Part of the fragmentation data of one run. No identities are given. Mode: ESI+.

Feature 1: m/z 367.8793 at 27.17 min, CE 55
strong (>30%): 83.4699 132.6314 134.9452 135.7547 135.8353 143.5425 147.4747 148.8959

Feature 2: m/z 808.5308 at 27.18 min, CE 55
strong (>30%): 62.9997 73.0386 461.7946 718.6282

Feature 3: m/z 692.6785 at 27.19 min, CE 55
strong (>30%): 55.7019 60.3354 75.6645 99.3704 163.3542 216.6437 272.3429 636.1201

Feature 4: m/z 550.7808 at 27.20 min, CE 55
strong (>30%): 50.6074 56.4507 57.2751 57.7503 59.2952 61.1245 62.4255 70.8735 76.7124 94.8358 98.2306 114.1633 131.4823 163.6046 229.0041 243.1835 415.3252

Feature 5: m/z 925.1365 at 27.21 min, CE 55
strong (>30%): 98.9636 236.8388 424.2386 606.0508

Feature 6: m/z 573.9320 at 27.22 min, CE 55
strong (>30%): 63.9883 366.9499 434.0565 435.7513

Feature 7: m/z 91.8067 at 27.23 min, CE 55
strong (>30%): 49.9992 50.3650 57.1700 70.6673 79.6710 81.3374

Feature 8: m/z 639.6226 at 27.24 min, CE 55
strong (>30%): 61.3742 62.1006 63.1683 65.9366 103.3026 138.5842 272.3145 615.5585

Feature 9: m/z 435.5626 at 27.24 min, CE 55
strong (>30%): 253.8713 256.1153 273.9881 300.0205

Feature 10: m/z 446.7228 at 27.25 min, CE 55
strong (>30%): 54.7887 57.7682 63.9422 81.7368 87.4081 93.2205 130.3890 132.9823 148.7284 168.6913 201.4995 237.5637 357.8929

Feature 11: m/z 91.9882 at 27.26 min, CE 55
strong (>30%): 74.9511 81.0538

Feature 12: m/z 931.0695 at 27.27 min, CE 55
strong (>30%): 110.9903 277.2802 306.1366 684.3984 776.2402

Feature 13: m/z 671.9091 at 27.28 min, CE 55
strong (>30%): 56.9590 72.8810 122.6247 319.9669

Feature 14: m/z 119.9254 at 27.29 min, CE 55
strong (>30%): 62.8438 63.0899 66.2772 72.1825 72.3791

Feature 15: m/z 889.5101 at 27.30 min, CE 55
strong (>30%): 87.1844 101.4893 116.6419 116.6586 120.5763 211.7498 583.8776

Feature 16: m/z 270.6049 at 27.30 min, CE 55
strong (>30%): 52.1914 60.0823 138.8971 160.6847 186.5290

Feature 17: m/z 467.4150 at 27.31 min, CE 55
strong (>30%): 50.8621 56.3968 57.8543 59.8888 363.5412 449.1421

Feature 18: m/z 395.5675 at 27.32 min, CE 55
strong (>30%): 73.7634 87.0170 109.3008 230.9817

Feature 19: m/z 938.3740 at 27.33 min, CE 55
strong (>30%): 317.7496 561.5967 573.6616 599.4747 607.8347 658.9803 694.6765 820.1107 915.2801

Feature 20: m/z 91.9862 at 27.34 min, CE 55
strong (>30%): 55.8169 56.3404 77.1863

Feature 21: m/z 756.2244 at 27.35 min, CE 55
strong (>30%): 60.0749 60.9001 67.9368 482.9831 501.0289 596.9231

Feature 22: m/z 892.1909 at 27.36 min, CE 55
strong (>30%): 69.0785 265.1819 470.2088 506.0362

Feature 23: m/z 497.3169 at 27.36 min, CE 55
strong (>30%): 77.6814 89.6067 107.9061 390.7300

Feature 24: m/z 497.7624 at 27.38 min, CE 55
strong (>30%): 62.5622 70.5810 75.1263 89.5728 101.9398 114.3648 124.3520 206.6072 245.0030 429.9007

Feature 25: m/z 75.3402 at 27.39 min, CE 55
strong (>30%): 53.9551 54.5066 58.3822 65.0515 66.5262 67.6825

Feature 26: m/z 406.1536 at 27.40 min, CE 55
strong (>30%): 58.9389 69.6261 78.5984 112.0661

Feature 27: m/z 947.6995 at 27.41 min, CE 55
strong (>30%): 115.9742 144.8949 372.2959 429.4258 815.2514

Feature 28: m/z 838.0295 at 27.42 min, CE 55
strong (>30%): 59.6624 64.3812 70.6628 71.7418 74.2308 88.5507 145.6840 169.4735 169.4973 288.6767 472.9330 742.4932

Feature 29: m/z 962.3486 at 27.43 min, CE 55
strong (>30%): 107.0992 169.0540 240.8408 919.4280

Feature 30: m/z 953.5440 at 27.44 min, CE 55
strong (>30%): 69.8815 117.8969 152.9987 203.9047 424.1253 461.5028

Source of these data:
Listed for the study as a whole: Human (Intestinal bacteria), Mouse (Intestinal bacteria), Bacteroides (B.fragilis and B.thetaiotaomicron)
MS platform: Thermo Q-Exactive HF
Study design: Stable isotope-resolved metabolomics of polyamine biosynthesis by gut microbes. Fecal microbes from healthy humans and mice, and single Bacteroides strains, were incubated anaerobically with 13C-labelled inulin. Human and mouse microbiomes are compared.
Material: microbial cells
Time: 24 h
Treatment: 13C-labelled inulin tracer
Method: Fmoc-derivatization-LC-HRMS
Dataset: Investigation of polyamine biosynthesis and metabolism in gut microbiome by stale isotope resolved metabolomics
